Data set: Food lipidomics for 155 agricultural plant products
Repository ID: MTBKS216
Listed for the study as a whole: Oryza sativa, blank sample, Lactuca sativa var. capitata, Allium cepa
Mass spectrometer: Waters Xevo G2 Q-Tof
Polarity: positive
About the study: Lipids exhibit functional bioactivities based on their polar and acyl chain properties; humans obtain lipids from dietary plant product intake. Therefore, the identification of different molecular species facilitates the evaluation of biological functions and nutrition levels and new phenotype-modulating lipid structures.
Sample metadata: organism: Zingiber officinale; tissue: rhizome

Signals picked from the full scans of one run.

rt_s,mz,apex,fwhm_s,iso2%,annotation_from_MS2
453,1094.854,2.2e3,10,-,
453,842.723,3.6e3,5,-,
453,916.798,2.3e3,6,19,
454,1109.911,2.2e3,4,-,
455,690.505,2.1e3,8,-,
457,1156.912,3.0e3,5,-,
458,1155.906,4.0e3,6,-,
460,868.739,1.3e4,5,17,TG 52:6; C55H94O6 [M+NH4]+
461,910.780,2.2e3,4,-,
463,894.754,5.8e4,5,22,
463,936.792,7.7e3,5,-,
463,935.787,5.2e3,7,-,
463,897.761,2.9e3,3,-,
463,1122.917,2.4e3,6,-,
463,922.784,2.0e3,5,-,
463,935.778,5.7e3,7,-,
463,1160.926,2.4e3,6,35,
466,856.737,7.1e3,5,22,
468,908.748,2.1e3,6,-,
468,880.717,4.2e4,5,23,
468,922.754,7.5e3,6,-,
468,921.744,6.2e3,6,-,
468,197.081,3.7e3,5,-,
468,969.589,3.0e3,4,90,
468,883.728,2.9e3,5,-,
469,863.692,5.0e3,6,24,
470,844.738,8.0e3,5,21,
471,685.626,3.0e3,6,-,
472,766.649,2.4e4,5,16,
472,644.597,1.6e4,5,-,C42H78NO3+
472,686.638,3.5e3,4,-,
472,855.522,2.8e3,4,104,
472,627.572,2.0e3,7,-,
475,1136.931,9.6e3,5,35,
476,912.793,7.9e3,6,13,
476,986.835,2.0e3,9,-,
477,870.753,8.7e4,5,21,
477,911.781,8.4e3,5,-,
477,409.383,2.1e3,5,-,
479,896.770,9.1e4,6,23,TG 54:6; C57H98O6 [M+NH4]+
